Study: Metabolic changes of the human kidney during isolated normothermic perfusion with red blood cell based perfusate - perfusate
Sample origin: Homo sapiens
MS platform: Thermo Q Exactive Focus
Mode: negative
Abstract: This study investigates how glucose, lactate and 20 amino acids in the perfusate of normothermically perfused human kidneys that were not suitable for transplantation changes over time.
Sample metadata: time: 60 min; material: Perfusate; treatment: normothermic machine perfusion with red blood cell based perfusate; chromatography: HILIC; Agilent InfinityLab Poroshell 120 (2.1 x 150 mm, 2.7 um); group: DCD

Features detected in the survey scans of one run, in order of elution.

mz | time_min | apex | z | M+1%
307.002 | 12.73 | 3.2e4 | - | -
82.003 | 12.73 | 1.3e5 | - | -
174.897 | 12.73 | 1.2e5 | - | -
364.877 | 12.74 | 1.0e5 | - | -
196.865 | 12.74 | 9.4e4 | - | -
386.943 | 12.74 | 5.2e4 | - | -
376.874 | 12.74 | 4.4e4 | - | -
272.063 | 12.74 | 3.9e4 | - | -
369.084 | 12.74 | 1.5e5 | - | -
272.922 | 12.74 | 7.2e4 | - | -
452.064 | 12.74 | 5.4e4 | - | -
175.006 | 12.74 | 4.3e4 | - | -
245.016 | 12.75 | 5.7e4 | - | -
534.067 | 12.75 | 4.5e4 | - | -
265.148 | 12.75 | 3.8e4 | - | -
342.895 | 12.75 | 9.1e4 | - | -
244.962 | 12.75 | 5.6e4 | - | -
408.867 | 12.75 | 5.3e4 | - | -
344.319 | 12.75 | 4.8e4 | - | -
280.921 | 12.76 | 2.5e5 | - | -
134.973 | 12.76 | 9.3e4 | - | -
78.956 | 12.76 | 9.0e4 | - | -
374.907 | 12.76 | 8.8e4 | - | -
164.011 | 12.76 | 5.1e4 | - | -
117.056 | 12.76 | 4.3e4 | - | -
337.236 | 12.76 | 4.1e4 | - | -
125.036 | 12.76 | 3.2e4 | - | -
328.908 | 12.76 | 3.0e4 | - | -
198.966 | 12.76 | 1.6e5 | - | -
390.063 | 12.76 | 8.5e4 | - | -
165.951 | 12.76 | 5.7e4 | - | -
169.011 | 12.76 | 5.3e4 | - | -
140.009 | 12.76 | 4.3e4 | - | -
298.388 | 12.76 | 4.2e4 | - | -
534.836 | 12.76 | 3.7e4 | - | -
134.865 | 12.77 | 6.3e4 | - | -
229.002 | 12.77 | 5.8e4 | - | -
137.036 | 12.78 | 5.9e4 | - | -
164.978 | 12.78 | 1.4e5 | - | -
173.958 | 12.78 | 5.2e4 | - | -
192.911 | 12.78 | 4.8e4 | - | -
221.104 | 12.78 | 4.7e4 | - | -
274.916 | 12.79 | 1.7e5 | - | -
138.999 | 12.79 | 5.7e4 | - | -
141.904 | 12.79 | 5.0e4 | - | -
253.217 | 12.79 | 3.8e4 | - | -
204.913 | 12.79 | 3.3e4 | - | -
140.981 | 12.79 | 8.4e4 | - | -
188.939 | 12.80 | 2.5e5 | - | -
364.903 | 12.80 | 4.9e4 | - | -
111.020 | 12.80 | 3.5e4 | - | -
228.932 | 12.80 | 2.2e5 | - | -
80.012 | 12.80 | 1.9e5 | - | -
141.055 | 12.80 | 6.1e4 | - | -
376.907 | 12.80 | 4.3e4 | - | -
265.148 | 12.80 | 3.9e4 | - | -
288.083 | 12.80 | 3.5e4 | - | -
142.065 | 12.80 | 3.4e4 | - | -
79.957 | 12.80 | 2.9e4 | - | -
182.988 | 12.81 | 1.7e5 | - | -
373.906 | 12.81 | 9.0e4 | - | -
485.026 | 12.81 | 6.4e4 | - | -
274.887 | 12.81 | 5.0e4 | - | -
250.940 | 12.81 | 4.0e4 | - | -
452.080 | 12.81 | 3.6e4 | - | -
197.014 | 12.82 | 7.3e4 | - | -
156.012 | 12.82 | 6.2e4 | - | -
194.410 | 12.82 | 5.4e4 | - | -
670.011 | 12.82 | 4.8e4 | - | -
173.072 | 12.82 | 4.5e4 | - | -
138.999 | 12.82 | 4.4e4 | - | -
136.991 | 12.82 | 4.3e4 | - | -
281.249 | 12.82 | 3.9e4 | - | -
286.916 | 12.82 | 3.5e4 | - | -
343.820 | 12.82 | 2.9e4 | - | -
220.945 | 12.82 | 6.2e4 | - | -
193.911 | 12.82 | 5.3e4 | - | -
210.088 | 12.82 | 4.4e4 | - | -
82.003 | 12.83 | 8.4e4 | - | -
179.056 | 12.83 | 3.3e4 | - | -
190.955 | 12.83 | 4.8e4 | - | -
334.895 | 12.83 | 2.9e4 | - | -
132.868 | 12.84 | 9.6e4 | - | -
336.890 | 12.84 | 6.9e4 | - | -
234.923 | 12.84 | 4.1e4 | - | -
141.904 | 12.84 | 3.7e4 | - | -
314.908 | 12.85 | 2.2e5 | - | -
133.077 | 12.85 | 9.9e4 | - | -
392.043 | 12.85 | 7.8e4 | - | -
143.071 | 12.85 | 6.3e4 | - | -
76.979 | 12.85 | 5.3e4 | - | -
178.963 | 12.85 | 5.0e4 | - | -
116.035 | 12.85 | 4.9e4 | - | -
138.936 | 12.85 | 4.5e4 | - | -
178.980 | 12.85 | 4.3e4 | - | -
348.104 | 12.85 | 1.0e5 | - | -
142.245 | 12.85 | 4.2e4 | - | -
166.957 | 12.86 | 4.1e4 | - | -
526.831 | 12.86 | 3.0e4 | - | -
293.175 | 12.86 | 3.8e4 | - | -
96.986 | 12.86 | 3.0e4 | - | -
188.059 | 12.87 | 4.7e4 | - | -
344.319 | 12.87 | 4.2e4 | - | -
156.893 | 12.87 | 4.1e4 | - | -
231.024 | 12.87 | 4.1e4 | - | -
153.030 | 12.87 | 3.0e4 | - | -
159.078 | 12.87 | 9.7e4 | - | -
76.979 | 12.87 | 5.0e4 | - | -
141.054 | 12.88 | 7.3e4 | - | -
197.012 | 12.88 | 7.3e4 | - | -
131.035 | 12.88 | 3.6e4 | - | -
444.077 | 12.88 | 3.1e4 | - | -
115.040 | 12.89 | 1.4e5 | - | -
82.003 | 12.89 | 8.0e4 | - | -
98.967 | 12.89 | 5.8e4 | - | -
172.088 | 12.89 | 3.5e4 | - | -
79.957 | 12.89 | 3.0e4 | - | -
164.011 | 12.89 | 4.7e4 | - | -
174.898 | 12.91 | 8.9e4 | - | -
116.963 | 12.91 | 3.7e4 | - | -
287.397 | 12.91 | 5.0e4 | - | -
88.988 | 12.91 | 4.5e4 | - | -
139.017 | 12.91 | 3.7e4 | - | -
113.024 | 12.91 | 3.0e4 | - | -
141.060 | 12.92 | 1.4e5 | - | -
117.019 | 12.92 | 1.0e5 | - | -
111.000 | 12.92 | 5.0e4 | - | -
178.980 | 12.92 | 3.4e4 | - | -
175.017 | 12.93 | 2.7e5 | - | -
157.050 | 12.93 | 1.3e5 | - | -
76.979 | 12.93 | 5.2e4 | - | -
115.004 | 12.93 | 4.9e4 | - | -
304.079 | 12.93 | 3.6e4 | - | -
188.966 | 12.93 | 3.2e4 | - | -
161.045 | 12.93 | 2.5e5 | - | -
137.996 | 12.93 | 5.8e4 | - | -
138.999 | 12.93 | 3.4e4 | - | -
96.986 | 12.93 | 3.1e4 | - | -
139.081 | 12.93 | 3.0e4 | - | -
229.119 | 12.94 | 1.1e5 | - | -
162.041 | 12.94 | 9.3e4 | - | -
103.004 | 12.94 | 8.6e4 | - | -
217.003 | 12.94 | 8.2e4 | - | -
176.064 | 12.94 | 6.3e4 | - | -
147.049 | 12.94 | 4.5e4 | - | -
201.123 | 12.95 | 3.9e4 | - | -
160.062 | 12.95 | 3.8e4 | - | -
187.072 | 12.95 | 4.0e4 | - | -
158.127 | 12.95 | 3.4e4 | - | -
235.953 | 12.96 | 6.8e4 | - | -
205.071 | 12.96 | 6.5e4 | - | -
151.040 | 12.96 | 4.1e4 | - | -
161.108 | 12.96 | 3.8e4 | - | -
185.155 | 12.96 | 3.3e4 | - | -
269.248 | 12.96 | 3.0e4 | - | -
370.061 | 12.96 | 1.9e5 | 1 | 16
239.016 | 12.96 | 1.6e5 | - | -
167.057 | 12.96 | 1.0e5 | - | -
132.030 | 12.96 | 6.2e4 | - | -
214.911 | 12.96 | 4.1e4 | - | -
159.078 | 12.96 | 4.1e4 | - | -
605.956 | 12.96 | 3.4e4 | - | -
144.111 | 12.96 | 3.1e4 | - | -
140.973 | 12.97 | 2.4e5 | - | -
247.990 | 12.97 | 1.9e5 | - | -
134.973 | 12.97 | 1.4e5 | - | -
157.994 | 12.97 | 7.5e4 | - | -
158.046 | 12.97 | 7.0e4 | - | -
76.979 | 12.97 | 4.7e4 | - | -
125.900 | 12.97 | 3.9e4 | - | -
254.961 | 12.97 | 3.7e4 | - | -
856.716 | 12.97 | 3.2e4 | - | -
177.040 | 12.97 | 1.5e5 | - | -
143.023 | 12.97 | 5.6e4 | - | -
174.041 | 12.97 | 4.2e4 | - | -
164.011 | 12.97 | 4.0e4 | - | -
145.051 | 12.97 | 3.7e4 | - | -
174.893 | 12.98 | 2.6e5 | - | -
191.056 | 12.98 | 7.4e4 | - | -
254.897 | 12.98 | 3.1e4 | - | -
133.014 | 12.99 | 1.9e5 | - | -
570.848 | 12.99 | 1.6e5 | - | -
163.024 | 12.99 | 1.2e5 | - | -
172.901 | 12.99 | 7.8e4 | - | -
149.009 | 12.99 | 6.2e4 | - | -
343.994 | 12.99 | 6.1e4 | - | -
290.107 | 12.99 | 4.4e4 | - | -
315.254 | 12.99 | 3.4e4 | - | -
325.184 | 12.99 | 3.1e4 | - | -
290.077 | 13.00 | 3.9e4 | - | -
169.086 | 13.00 | 3.1e4 | - | -
166.022 | 13.00 | 1.7e5 | - | -
174.907 | 13.00 | 5.3e4 | - | -
122.033 | 13.00 | 5.0e4 | - | -
178.963 | 13.00 | 3.9e4 | - | -
192.911 | 13.00 | 3.7e4 | - | -
119.061 | 13.00 | 3.5e4 | - | -
293.088 | 13.00 | 3.3e4 | - | -
193.024 | 13.01 | 8.7e4 | - | -
190.035 | 13.01 | 7.9e4 | - | -
